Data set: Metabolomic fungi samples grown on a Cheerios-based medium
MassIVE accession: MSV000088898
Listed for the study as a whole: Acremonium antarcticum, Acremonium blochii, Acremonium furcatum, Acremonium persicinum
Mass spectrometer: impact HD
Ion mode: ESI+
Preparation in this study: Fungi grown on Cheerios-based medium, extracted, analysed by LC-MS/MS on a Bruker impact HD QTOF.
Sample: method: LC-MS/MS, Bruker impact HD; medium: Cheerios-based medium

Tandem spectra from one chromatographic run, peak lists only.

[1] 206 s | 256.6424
140.0711 | 8 / 158.0819 | 4 / 161.0488 | 6 / 165.1153 | 3 / 167.0852 | 3 / 173.1197 | 6 / 174.1264 | 8 / 175.0266 | 4 / 176.0890 | 3 / 177.1145 | 3 / 181.0816 | 11 / 188.0341 | 9 / 190.0868 | 100 / 190.1223 | 4 / 191.0836 | 7 / 191.1304 | 3 / 192.1381 | 14 / 199.0930 | 49 / 200.0830 | 4 / 204.1385 | 7 / 205.1439 | 3 / 208.0985 | 17 / 211.0923 | 16 / 216.0626 | 3 / 218.1180 | 16 / 220.0981 | 31 / 229.1033 | 20 / 248.1292 | 7

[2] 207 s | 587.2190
101.0598 | 8 / 137.0600 | 6 / 139.0733 | 6 / 153.0554 | 7 / 177.0894 | 7 / 193.0801 | 7 / 209.0774 | 15 / 213.1096 | 6 / 225.1097 | 10 / 253.1387 | 6 / 267.1227 | 14 / 295.1448 | 6 / 297.1289 | 8 / 301.1359 | 6 / 311.1448 | 7 / 313.1566 | 8 / 325.1570 | 6 / 329.1557 | 15 / 337.1153 | 6 / 339.1413 | 8 / 341.1565 | 18 / 343.0635 | 6 / 351.0530 | 7 / 416.2290 | 12 / 417.2364 | 12 / 458.2233 | 7 / 585.2928 | 8 / 587.2172 | 100

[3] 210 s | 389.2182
149.0230 | 1 / 264.2344 | 1 / 332.1659 | 2 / 332.6664 | 1 / 338.1642 | 1 / 338.6565 | 1 / 338.6812 | 1 / 389.2184 | 100

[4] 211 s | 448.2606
119.0337 | 2 / 124.0400 | 4 / 134.0431 | 1 / 136.0619 | 100 / 137.0638 | 6 / 138.0556 | 1 / 152.1453 | 3 / 174.1272 | 1 / 191.1551 | 1 / 228.1059 | 1 / 242.1187 | 2 / 268.1344 | 3 / 277.1793 | 1 / 293.2136 | 1 / 323.1708 | 2 / 403.2387 | 2 / 420.2586 | 1 / 421.2722 | 1 / 445.2529 | 14 / 446.2725 | 8 / 448.2607 | 86

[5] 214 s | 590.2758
458.2325 | 50 / 459.2365 | 14 / 460.2382 | 3 / 590.2751 | 100

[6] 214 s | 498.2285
123.0415 | 3 / 137.0592 | 1 / 151.0759 | 1 / 195.0996 | 2 / 197.0742 | 1 / 209.0792 | 3 / 211.0954 | 2 / 223.0960 | 2 / 237.1090 | 2 / 239.0849 | 1 / 241.1921 | 2 / 253.1411 | 1 / 267.1201 | 1 / 309.1287 | 1 / 342.2108 | 1 / 356.1283 | 1 / 370.1417 | 3 / 397.2292 | 1 / 452.2245 | 6 / 453.2265 | 1 / 480.2153 | 2 / 481.2266 | 1 / 482.2253 | 1 / 484.2155 | 3 / 495.2288 | 53 / 496.2315 | 39 / 496.3022 | 2 / 498.2278 | 100

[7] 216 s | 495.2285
83.0863 | 1 / 121.0267 | 2 / 121.1049 | 1 / 135.1200 | 1 / 141.0892 | 1 / 163.0860 | 2 / 164.0938 | 14 / 165.0958 | 4 / 166.0773 | 1 / 179.0631 | 1 / 193.1256 | 2 / 225.1124 | 2 / 241.1919 | 4 / 251.1253 | 2 / 253.1468 | 1 / 265.1090 | 1 / 267.1220 | 2 / 293.1387 | 2 / 323.1521 | 1 / 351.1739 | 1 / 375.1871 | 1 / 411.1222 | 1 / 452.2115 | 1 / 492.2552 | 3 / 492.3183 | 5 / 493.2429 | 2 / 493.3245 | 4 / 495.2287 | 100

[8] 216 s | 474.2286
123.0406 | 3 / 123.0802 | 2 / 137.0645 | 2 / 137.0987 | 1 / 139.0769 | 1 / 149.0697 | 4 / 151.0779 | 1 / 164.0934 | 100 / 165.0972 | 7 / 197.0820 | 2 / 209.0798 | 1 / 223.0867 | 1 / 225.1123 | 1 / 255.0198 | 1 / 255.1367 | 1 / 263.1444 | 2 / 267.0866 | 1 / 269.1050 | 2 / 295.1619 | 1 / 312.2523 | 1 / 313.2653 | 1 / 341.1573 | 3 / 360.1233 | 1 / 401.2413 | 1 / 442.2336 | 1 / 471.2303 | 3 / 472.2150 | 16 / 474.2292 | 69

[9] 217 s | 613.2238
442.2380 | 3 / 443.2455 | 7 / 444.2511 | 2 / 513.2745 | 1 / 613.2239 | 100

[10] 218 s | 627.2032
123.0440 | 12 / 123.1181 | 4 / 138.0675 | 6 / 181.0821 | 6 / 195.0989 | 6 / 197.0748 | 7 / 209.0807 | 14 / 211.0946 | 5 / 223.0960 | 6 / 225.0719 | 5 / 253.1121 | 5 / 267.1198 | 5 / 295.1522 | 6 / 309.1353 | 5 / 309.1624 | 6 / 311.1583 | 6 / 312.1475 | 5 / 313.1637 | 6 / 323.1416 | 4 / 339.1754 | 4 / 341.1551 | 7 / 365.1615 | 4 / 457.2279 | 4 / 458.2297 | 6 / 624.0353 | 7 / 624.2993 | 12 / 625.3005 | 7 / 627.2055 | 100

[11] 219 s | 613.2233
123.0422 | 2 / 137.0557 | 1 / 151.0755 | 2 / 181.0849 | 2 / 183.0662 | 1 / 195.1012 | 2 / 209.0795 | 4 / 255.1165 | 2 / 267.1191 | 1 / 277.2162 | 1 / 281.1354 | 2 / 283.1136 | 1 / 295.1256 | 2 / 296.1182 | 1 / 309.1328 | 2 / 311.1505 | 1 / 323.1500 | 1 / 325.1309 | 1 / 351.2156 | 7 / 352.2218 | 3 / 367.1746 | 2 / 369.1519 | 1 / 442.2410 | 6 / 443.2412 | 6 / 444.2407 | 2 / 458.2351 | 2 / 513.2761 | 2 / 613.2239 | 100

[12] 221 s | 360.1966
95.0867 | 2 / 109.0618 | 1 / 109.1031 | 1 / 123.0779 | 1 / 130.0659 | 3 / 133.1012 | 1 / 154.1221 | 3 / 172.1320 | 4 / 177.0888 | 100 / 178.0910 | 14 / 179.0960 | 2 / 191.1036 | 1 / 193.1195 | 1 / 205.0531 | 2 / 207.0999 | 14 / 208.1021 | 3 / 217.0894 | 2 / 230.0941 | 1 / 231.1065 | 2 / 232.1136 | 5 / 233.1161 | 1 / 253.1409 | 4 / 254.1474 | 1 / 271.1348 | 1 / 275.0932 | 1 / 276.1000 | 1 / 278.1175 | 5 / 360.1968 | 76

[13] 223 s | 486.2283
121.0599 | 1 / 123.0425 | 2 / 123.0801 | 2 / 137.0553 | 1 / 139.0752 | 1 / 169.0866 | 1 / 175.0888 | 1 / 181.0828 | 3 / 195.0972 | 2 / 197.0820 | 2 / 205.1253 | 1 / 207.1003 | 1 / 209.0784 | 3 / 211.0883 | 1 / 221.1136 | 2 / 223.0936 | 2 / 237.1081 | 2 / 251.0890 | 1 / 253.1060 | 1 / 271.1153 | 1 / 279.1269 | 1 / 356.1273 | 1 / 440.2182 | 2 / 456.2238 | 1 / 458.2296 | 3 / 484.2519 | 2 / 484.3087 | 5 / 486.2278 | 100

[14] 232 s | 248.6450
93.0696 | 4 / 105.0695 | 4 / 123.0806 | 3 / 133.1003 | 3 / 137.0979 | 6 / 142.0879 | 5 / 147.0342 | 4 / 148.1088 | 3 / 149.1269 | 3 / 160.1124 | 5 / 161.0634 | 3 / 174.1273 | 7 / 175.0248 | 4 / 175.1366 | 6 / 176.1447 | 9 / 182.0903 | 100 / 188.1452 | 12 / 189.1464 | 5 / 191.0967 | 25 / 191.1394 | 3 / 192.0966 | 4 / 200.1004 | 13 / 210.1230 | 8 / 212.1014 | 8 / 215.0742 | 3 / 216.0655 | 3 / 221.1059 | 5 / 233.0801 | 11

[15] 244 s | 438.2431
97.0657 | 6 / 99.0443 | 5 / 121.0639 | 5 / 123.0417 | 11 / 124.0411 | 4 / 127.0491 | 5 / 136.0608 | 4 / 139.0753 | 6 / 140.0721 | 5 / 147.0561 | 4 / 195.0960 | 7 / 209.0813 | 5 / 220.1339 | 4 / 223.0958 | 7 / 228.1062 | 4 / 233.1201 | 5 / 237.1096 | 6 / 246.2221 | 12 / 249.1155 | 8 / 251.0930 | 5 / 251.1237 | 7 / 277.1516 | 4 / 293.2195 | 5 / 295.1271 | 4 / 313.1973 | 5 / 324.1529 | 4 / 436.2768 | 8 / 438.2438 | 100

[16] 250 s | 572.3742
97.0655 | 4 / 121.0999 | 4 / 123.0421 | 8 / 123.0824 | 3 / 137.0594 | 5 / 181.0836 | 6 / 193.0852 | 5 / 195.1004 | 5 / 209.0803 | 5 / 223.0923 | 3 / 235.1750 | 4 / 239.1213 | 5 / 251.1244 | 4 / 253.1041 | 3 / 253.1418 | 3 / 255.1214 | 3 / 265.1109 | 4 / 265.1601 | 4 / 267.1211 | 5 / 269.1360 | 5 / 277.2243 | 3 / 309.1602 | 3 / 333.2044 | 16 / 334.2114 | 4 / 351.2058 | 3 / 355.2010 | 3 / 570.3281 | 5 / 572.3723 | 100

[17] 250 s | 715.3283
97.0652 | 18 / 123.0412 | 26 / 137.0589 | 25 / 139.0750 | 15 / 183.0632 | 14 / 197.0794 | 24 / 209.0824 | 26 / 223.0974 | 16 / 224.0715 | 38 / 225.0750 | 19 / 242.0797 | 53 / 255.1238 | 15 / 333.2066 | 51 / 341.1590 | 30 / 385.1798 | 19 / 395.2404 | 21 / 400.2523 | 14 / 403.1951 | 25 / 405.2282 | 18 / 407.2338 | 22 / 409.1870 | 14 / 409.2206 | 16 / 430.2649 | 22 / 458.2316 | 21 / 476.2527 | 16 / 696.3865 | 18 / 713.3627 | 16 / 715.3320 | 100

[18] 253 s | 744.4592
123.0419 | 4 / 137.0589 | 3 / 177.0920 | 2 / 181.0833 | 4 / 195.0984 | 2 / 197.0798 | 3 / 209.0824 | 3 / 223.0946 | 3 / 237.1121 | 2 / 255.1205 | 2 / 267.1220 | 3 / 283.1194 | 2 / 367.1687 | 3 / 419.1948 | 2 / 430.2701 | 2 / 432.2289 | 100 / 433.2322 | 26 / 434.2528 | 3 / 436.2686 | 4 / 458.2285 | 3 / 459.2411 | 2 / 460.2517 | 2 / 461.2564 | 2 / 592.2809 | 3 / 741.4324 | 3 / 742.3275 | 2 / 742.4397 | 7 / 744.4598 | 44

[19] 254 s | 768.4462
123.0443 | 1 / 137.0580 | 1 / 223.0927 | 1 / 237.1083 | 1 / 293.2159 | 2 / 322.2386 | 1 / 392.2412 | 1 / 454.2512 | 1 / 455.2764 | 1 / 458.2336 | 100 / 459.2366 | 34 / 460.2422 | 5 / 750.4427 | 1 / 765.4479 | 1 / 765.4988 | 1 / 766.4490 | 1 / 768.4487 | 54

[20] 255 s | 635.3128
119.0859 | 1 / 130.0663 | 6 / 133.1009 | 1 / 189.1661 | 5 / 191.1799 | 3 / 262.0883 | 3 / 262.2175 | 1 / 265.0993 | 2 / 290.0816 | 32 / 291.0873 | 8 / 291.1970 | 2 / 292.0977 | 5 / 298.0704 | 8 / 299.0742 | 2 / 323.1449 | 2 / 323.1828 | 1 / 324.2155 | 1 / 328.0972 | 1 / 427.1318 | 4 / 480.2532 | 21 / 481.2594 | 9 / 488.2420 | 1 / 498.2652 | 100 / 499.2686 | 35 / 500.2701 | 6 / 617.3041 | 2 / 633.3324 | 1 / 635.3131 | 55

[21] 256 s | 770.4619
458.2327 | 100 / 459.2356 | 33 / 460.2385 | 6 / 768.4468 | 25 / 770.4627 | 68

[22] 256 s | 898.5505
199.1443 | 2 / 284.1567 | 2 / 284.1965 | 10 / 369.2501 | 26 / 370.2529 | 7 / 383.2069 | 5 / 426.2708 | 50 / 427.2736 | 11 / 454.3047 | 2 / 468.3214 | 3 / 482.2975 | 9 / 483.3207 | 3 / 497.3077 | 2 / 511.3247 | 100 / 512.3274 | 27 / 513.3322 | 5 / 567.3506 | 13 / 568.3568 | 4 / 652.4028 | 15 / 653.4043 | 6 / 654.4053 | 2 / 666.3614 | 4 / 666.4183 | 4 / 751.4698 | 17 / 752.4720 | 8 / 765.4849 | 2 / 893.5221 | 4 / 894.5259 | 3

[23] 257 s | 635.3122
111.0796 | 6 / 123.0424 | 7 / 130.0667 | 7 / 137.0557 | 8 / 150.0591 | 5 / 189.1636 | 5 / 191.1819 | 5 / 262.0860 | 5 / 263.0988 | 5 / 290.0827 | 28 / 291.0865 | 11 / 291.1949 | 7 / 292.0941 | 8 / 298.0699 | 6 / 323.1473 | 5 / 324.2163 | 14 / 329.1588 | 7 / 331.1919 | 5 / 333.2082 | 8 / 351.2127 | 6 / 381.1931 | 5 / 480.2503 | 23 / 481.2508 | 14 / 498.2636 | 100 / 499.2663 | 28 / 500.2664 | 8 / 633.3009 | 6 / 635.3123 | 60

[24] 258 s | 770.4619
458.2328 | 100 / 459.2360 | 33 / 460.2388 | 6 / 768.4472 | 14 / 770.4624 | 69

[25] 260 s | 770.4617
456.2199 | 1 / 458.2329 | 100 / 459.2360 | 30 / 460.2393 | 5 / 652.3615 | 1 / 752.4509 | 2 / 753.4548 | 1 / 768.4458 | 6 / 770.4622 | 66

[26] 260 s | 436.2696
78.0316 | 2 / 106.0289 | 14 / 119.0870 | 3 / 120.0444 | 12 / 121.0996 | 3 / 122.0585 | 6 / 123.0388 | 2 / 123.0782 | 3 / 124.0392 | 100 / 125.0436 | 12 / 126.0460 | 2 / 137.0471 | 4 / 145.0997 | 2 / 147.1181 | 2 / 148.0390 | 2 / 149.0926 | 3 / 151.1090 | 2 / 177.1310 | 2 / 195.0975 | 2 / 223.0987 | 2 / 246.1499 | 4 / 251.1358 | 2 / 277.2191 | 3 / 298.1841 | 2 / 300.1611 | 3 / 318.1750 | 3 / 419.2566 | 5 / 420.2664 | 2

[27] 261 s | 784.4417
123.0407 | 1 / 169.0855 | 1 / 209.0793 | 2 / 409.2602 | 1 / 458.2317 | 5 / 459.2294 | 2 / 470.2443 | 2 / 472.2120 | 100 / 473.2148 | 32 / 474.2219 | 6 / 475.2257 | 2 / 478.2740 | 2 / 766.4302 | 2 / 782.2857 | 2 / 782.4223 | 3 / 784.4412 | 89

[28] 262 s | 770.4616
458.2324 | 100 / 459.2361 | 29 / 460.2389 | 5 / 770.4621 | 74

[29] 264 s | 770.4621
458.2325 | 100 / 459.2363 | 29 / 460.2382 | 4 / 752.4509 | 1 / 768.4471 | 2 / 770.4625 | 73

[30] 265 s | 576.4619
97.0640 | 3 / 99.0424 | 2 / 107.0869 | 3 / 109.1012 | 2 / 121.0635 | 3 / 123.0807 | 3 / 125.0968 | 5 / 181.0829 | 3 / 199.1373 | 3 / 215.1321 | 5 / 246.2221 | 19 / 247.2280 | 5 / 253.1429 | 2 / 262.2176 | 6 / 264.2321 | 56 / 265.2350 | 5 / 267.1208 | 7 / 295.1437 | 3 / 333.2033 | 10 / 334.2060 | 3 / 335.2176 | 7 / 432.2622 | 3 / 458.2310 | 4 / 458.3631 | 4 / 459.3640 | 2 / 558.4485 | 4 / 574.4467 | 84 / 576.4623 | 100

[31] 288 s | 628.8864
101.0710 | 17 / 123.0429 | 7 / 142.0873 | 13 / 185.1291 | 9 / 213.1245 | 37 / 214.1233 | 9 / 214.1537 | 8 / 228.1342 | 10 / 242.1467 | 6 / 256.1311 | 47 / 270.1456 | 100 / 271.1481 | 13 / 312.1931 | 60 / 313.1958 | 13 / 327.2059 | 7 / 341.2168 | 8 / 369.2137 | 34 / 370.2160 | 8 / 383.2315 | 51 / 411.2609 | 35 / 412.2640 | 7 / 468.2815 | 12 / 482.2994 | 33 / 483.3014 | 7 / 539.3206 | 35 / 540.3225 | 10 / 624.3727 | 18 / 625.3812 | 7

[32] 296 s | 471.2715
109.0650 | 2 / 121.0657 | 2 / 121.1014 | 4 / 123.0838 | 4 / 135.1171 | 4 / 137.0597 | 4 / 137.1340 | 3 / 144.1022 | 6 / 145.1031 | 3 / 177.0923 | 2 / 179.1110 | 3 / 181.0856 | 2 / 195.1017 | 2 / 197.0744 | 3 / 209.0767 | 3 / 221.1129 | 3 / 223.0942 | 2 / 236.1499 | 100 / 237.1107 | 2 / 237.1537 | 12 / 283.1125 | 2 / 303.2367 | 3 / 311.2601 | 2 / 335.2219 | 7 / 454.3528 | 17 / 455.3609 | 6 / 456.3074 | 3 / 471.2716 | 20

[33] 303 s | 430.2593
120.0442 | 2 / 132.0447 | 5 / 133.1007 | 1 / 146.0605 | 12 / 160.0768 | 1 / 174.0913 | 100 / 175.0943 | 9 / 188.1086 | 2 / 192.1026 | 39 / 193.1056 | 6 / 206.1164 | 1 / 274.2165 | 2 / 385.2887 | 2

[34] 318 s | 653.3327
121.0634 | 3 / 123.0407 | 6 / 123.0827 | 3 / 137.0592 | 4 / 193.0835 | 5 / 209.0805 | 5 / 223.0915 | 2 / 251.0929 | 4 / 253.1403 | 2 / 275.0581 | 10 / 276.0580 | 3 / 279.2321 | 3 / 319.2259 | 7 / 329.1571 | 3 / 337.1627 | 3 / 341.1068 | 3 / 341.2135 | 4 / 343.1188 | 100 / 344.1226 | 23 / 345.1269 | 3 / 353.1626 | 8 / 354.1630 | 9 / 355.1588 | 16 / 356.1686 | 5 / 357.1549 | 10 / 359.1658 | 4 / 463.2113 | 4 / 651.3613 | 2

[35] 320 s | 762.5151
120.0444 | 51 / 123.0420 | 7 / 138.0539 | 25 / 151.1143 | 7 / 171.1015 | 8 / 181.0839 | 7 / 202.1229 | 25 / 220.1338 | 100 / 221.1379 | 8 / 255.1215 | 11 / 260.1651 | 11 / 277.2170 | 35 / 278.2191 | 9 / 292.1539 | 11 / 293.2108 | 9 / 295.2300 | 12 / 296.1638 | 17 / 314.1751 | 21 / 317.2083 | 9 / 332.1874 | 22 / 333.1891 | 8 / 360.1372 | 27 / 361.1400 | 7 / 362.1338 | 8 / 414.2632 | 14 / 432.2728 | 11 / 448.1541 | 10 / 450.2892 | 9

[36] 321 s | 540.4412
99.0807 | 1 / 107.0860 | 1 / 135.1165 | 1 / 179.1433 | 1 / 220.2074 | 1 / 246.2222 | 24 / 247.2256 | 5 / 264.2328 | 2 / 321.2430 | 13 / 322.2467 | 3 / 323.2496 | 1 / 340.3206 | 1 / 364.2840 | 1 / 540.4419 | 100

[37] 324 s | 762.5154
120.0448 | 21 / 123.0410 | 4 / 146.0620 | 3 / 151.1142 | 3 / 163.1099 | 4 / 177.1288 | 5 / 202.1243 | 42 / 203.1268 | 5 / 218.1191 | 4 / 220.1340 | 100 / 221.1380 | 15 / 223.0964 | 3 / 256.1334 | 5 / 260.1625 | 5 / 274.1472 | 4 / 275.2006 | 4 / 277.2166 | 22 / 278.2177 | 4 / 292.1555 | 11 / 293.1506 | 3 / 295.2276 | 9 / 314.1743 | 6 / 330.1742 | 4 / 332.1883 | 12 / 396.2525 | 7 / 414.2590 | 5 / 432.2748 | 6 / 450.2856 | 4

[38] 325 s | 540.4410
97.0667 | 1 / 99.0796 | 1 / 121.0997 | 2 / 123.0409 | 2 / 123.0819 | 3 / 124.0525 | 1 / 135.1149 | 1 / 137.0977 | 1 / 179.0705 | 1 / 181.0825 | 2 / 193.0846 | 2 / 195.1014 | 2 / 209.0782 | 1 / 220.2020 | 2 / 223.0937 | 2 / 235.1308 | 2 / 237.1102 | 2 / 246.2230 | 22 / 247.2263 | 6 / 253.1038 | 2 / 267.1189 | 2 / 277.2158 | 1 / 281.1365 | 2 / 295.1541 | 3 / 309.1675 | 1 / 321.2424 | 11 / 521.2292 | 1 / 540.4412 | 100

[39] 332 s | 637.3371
151.1113 | 3 / 277.2161 | 2 / 279.2333 | 8 / 313.1066 | 6 / 323.1291 | 5 / 327.1238 | 3 / 339.1227 | 15 / 340.1268 | 3 / 341.1026 | 35 / 342.1064 | 9 / 343.1185 | 34 / 344.1212 | 8 / 377.1385 | 3 / 419.2244 | 11 / 420.2251 | 3 / 429.2082 | 3 / 447.2179 | 100 / 448.2210 | 28 / 449.2259 | 5 / 501.2271 | 12 / 502.2302 | 4 / 519.2394 | 36 / 520.2416 | 13 / 521.2510 | 5 / 601.3148 | 8 / 602.3221 | 3 / 619.3279 | 4 / 637.3397 | 4

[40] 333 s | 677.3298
195.0993 | 2 / 197.0806 | 1 / 209.0771 | 1 / 313.1635 | 1 / 317.2094 | 2 / 335.2191 | 24 / 336.2244 | 5 / 337.2348 | 2 / 341.1598 | 1 / 343.1191 | 1 / 349.0653 | 1 / 363.0807 | 2 / 364.0927 | 100 / 365.0982 | 51 / 366.1023 | 9 / 367.1061 | 1 / 675.4223 | 2 / 677.3274 | 14

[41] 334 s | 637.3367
95.0851 | 4 / 151.1115 | 6 / 277.2167 | 4 / 279.2329 | 8 / 313.1073 | 9 / 322.2378 | 6 / 323.1279 | 6 / 327.1249 | 4 / 339.1238 | 26 / 340.1260 | 4 / 341.1027 | 44 / 342.1060 | 10 / 343.1181 | 51 / 344.1227 | 10 / 419.2220 | 11 / 447.2171 | 100 / 448.2214 | 34 / 449.2273 | 6 / 501.2279 | 10 / 502.2305 | 3 / 519.2379 | 33 / 520.2419 | 12 / 521.2521 | 9 / 583.3060 | 4 / 601.3167 | 13 / 602.3192 | 5 / 619.3268 | 5 / 637.3386 | 7

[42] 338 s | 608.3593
81.0695 | 4 / 132.0449 | 11 / 133.1006 | 4 / 149.1331 | 5 / 150.0547 | 38 / 156.0448 | 5 / 162.0545 | 7 / 174.0562 | 14 / 180.0660 | 28 / 181.0682 | 4 / 277.2185 | 14 / 282.1476 | 5 / 295.2294 | 4 / 300.1605 | 8 / 318.1703 | 10 / 380.1841 | 4 / 494.3051 | 12 / 512.3186 | 10 / 513.3199 | 3 / 530.3259 | 11 / 531.3301 | 4 / 540.3122 | 11 / 541.3130 | 5 / 558.3235 | 42 / 559.3262 | 15 / 576.3325 | 100 / 577.3353 | 39 / 578.3360 | 7

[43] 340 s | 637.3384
123.0439 | 5 / 151.1126 | 11 / 237.1121 | 5 / 277.2196 | 7 / 313.1089 | 9 / 322.2373 | 13 / 327.1243 | 5 / 339.1240 | 100 / 340.1257 | 21 / 341.1042 | 34 / 342.1060 | 8 / 343.1177 | 59 / 344.1219 | 13 / 377.1411 | 6 / 419.2235 | 6 / 447.2163 | 34 / 448.2175 | 11 / 449.2319 | 10 / 501.2267 | 5 / 503.2478 | 8 / 505.2234 | 7 / 519.2382 | 17 / 520.2438 | 8 / 521.2537 | 36 / 522.2556 | 11 / 601.3201 | 15 / 602.3210 | 5 / 619.3250 | 14

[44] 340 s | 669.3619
123.0409 | 11 / 137.0569 | 12 / 165.0528 | 4 / 179.0697 | 5 / 181.0842 | 7 / 195.0975 | 5 / 197.0821 | 7 / 209.0802 | 10 / 223.0927 | 4 / 235.1310 | 6 / 237.1077 | 7 / 255.1200 | 7 / 273.0700 | 100 / 274.0732 | 17 / 275.0654 | 8 / 343.1194 | 6 / 353.1558 | 6 / 355.1862 | 5 / 357.1342 | 59 / 358.1365 | 15 / 359.1170 | 10 / 373.1273 | 6 / 381.1895 | 5 / 425.2165 | 13 / 463.2131 | 23 / 464.2150 | 9 / 535.2316 | 13 / 536.2372 | 6

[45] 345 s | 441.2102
95.0860 | 40 / 109.1006 | 55 / 121.0602 | 50 / 122.0637 | 39 / 123.0437 | 69 / 123.0815 | 92 / 123.1180 | 48 / 135.0798 | 46 / 137.0602 | 100 / 137.0961 | 48 / 150.0582 | 69 / 163.0753 | 40 / 165.0548 | 45 / 179.1068 | 60 / 181.0839 | 91 / 195.0995 | 42 / 221.1153 | 58 / 223.0939 | 56 / 237.1089 | 76 / 239.0908 | 53 / 251.1264 | 63 / 255.1214 | 42 / 283.1112 | 42 / 283.1722 | 51 / 309.1367 | 40 / 343.2054 | 43 / 438.2619 | 52 / 439.2381 | 54

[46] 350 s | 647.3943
123.0412 | 10 / 181.0832 | 6 / 197.0777 | 10 / 211.0935 | 6 / 237.1105 | 6 / 277.2184 | 6 / 289.1822 | 6 / 317.2081 | 5 / 327.1224 | 15 / 329.1579 | 14 / 335.2215 | 7 / 339.1246 | 39 / 341.1049 | 19 / 357.1342 | 59 / 367.1693 | 6 / 377.1385 | 7 / 445.2029 | 72 / 446.2076 | 18 / 447.2177 | 19 / 501.2291 | 19 / 502.2313 | 7 / 519.2390 | 100 / 520.2339 | 7 / 521.2487 | 6 / 583.3083 | 7 / 601.3132 | 11 / 644.4276 | 9 / 645.4340 | 15

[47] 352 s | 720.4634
123.0425 | 7 / 123.0796 | 4 / 149.1327 | 3 / 169.0885 | 3 / 179.0686 | 3 / 179.1054 | 3 / 181.0846 | 7 / 193.0843 | 4 / 195.1011 | 5 / 197.0802 | 4 / 209.0805 | 5 / 211.0909 | 4 / 255.1225 | 4 / 265.1406 | 3 / 269.1375 | 4 / 271.1161 | 3 / 277.2146 | 4 / 295.1501 | 4 / 313.1628 | 4 / 325.1612 | 3 / 329.1574 | 5 / 474.2773 | 3 / 476.3002 | 62 / 477.3023 | 21 / 478.3154 | 4 / 717.3775 | 3 / 718.4732 | 3 / 720.4641 | 100

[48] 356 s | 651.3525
323.1296 | 5 / 327.1240 | 6 / 339.1236 | 16 / 341.1072 | 2 / 343.1199 | 13 / 351.1224 | 2 / 357.1342 | 32 / 358.1373 | 6 / 365.1407 | 2 / 369.2845 | 3 / 377.1388 | 3 / 419.2244 | 12 / 420.2231 | 2 / 429.2058 | 2 / 447.2171 | 100 / 448.2216 | 27 / 449.2263 | 6 / 477.3724 | 3 / 495.3824 | 3 / 501.2264 | 16 / 502.2309 | 5 / 513.3884 | 2 / 519.2391 | 50 / 520.2421 | 18 / 521.2478 | 5 / 583.3109 | 3 / 601.3196 | 8 / 602.3235 | 5

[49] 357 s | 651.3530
323.1286 | 4 / 327.1230 | 7 / 328.1260 | 2 / 339.1235 | 13 / 340.1274 | 4 / 341.1029 | 2 / 343.1184 | 9 / 357.1333 | 31 / 358.1379 | 7 / 363.1263 | 1 / 377.1403 | 3 / 391.1558 | 2 / 407.2430 | 3 / 419.2229 | 10 / 420.2253 | 3 / 429.2053 | 3 / 447.2169 | 100 / 448.2201 | 33 / 449.2235 | 6 / 501.2275 | 12 / 502.2321 | 4 / 519.2394 | 37 / 520.2412 | 14 / 521.2497 | 5 / 583.3052 | 3 / 584.3141 | 2 / 601.3173 | 10 / 602.3207 | 5

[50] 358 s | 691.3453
123.0421 | 4 / 123.0815 | 3 / 137.0577 | 4 / 181.0851 | 5 / 193.1220 | 3 / 195.0973 | 6 / 197.0790 | 6 / 209.0799 | 3 / 235.1332 | 4 / 251.0932 | 3 / 253.1012 | 3 / 255.1190 | 3 / 317.2064 | 6 / 319.2247 | 4 / 329.1575 | 3 / 335.2204 | 49 / 336.2248 | 16 / 363.0838 | 8 / 364.0928 | 10 / 378.1088 | 7 / 379.1155 | 100 / 380.1204 | 27 / 382.1219 | 5 / 385.1854 | 3 / 397.2401 | 4 / 407.2408 | 8 / 689.4608 | 4 / 691.3500 | 23

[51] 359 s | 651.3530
277.2145 | 2 / 323.1280 | 4 / 327.1232 | 7 / 339.1230 | 12 / 340.1267 | 2 / 341.1001 | 2 / 343.1184 | 8 / 357.1341 | 30 / 358.1356 | 6 / 363.1212 | 1 / 365.1395 | 2 / 377.1388 | 2 / 391.1537 | 2 / 419.2218 | 13 / 420.2286 | 4 / 429.2074 | 2 / 447.2170 | 100 / 448.2211 | 33 / 449.2237 | 6 / 501.2271 | 12 / 502.2282 | 4 / 519.2375 | 39 / 520.2408 | 14 / 521.2471 | 6 / 583.3044 | 3 / 601.3146 | 7 / 602.3162 | 4 / 603.3289 | 2
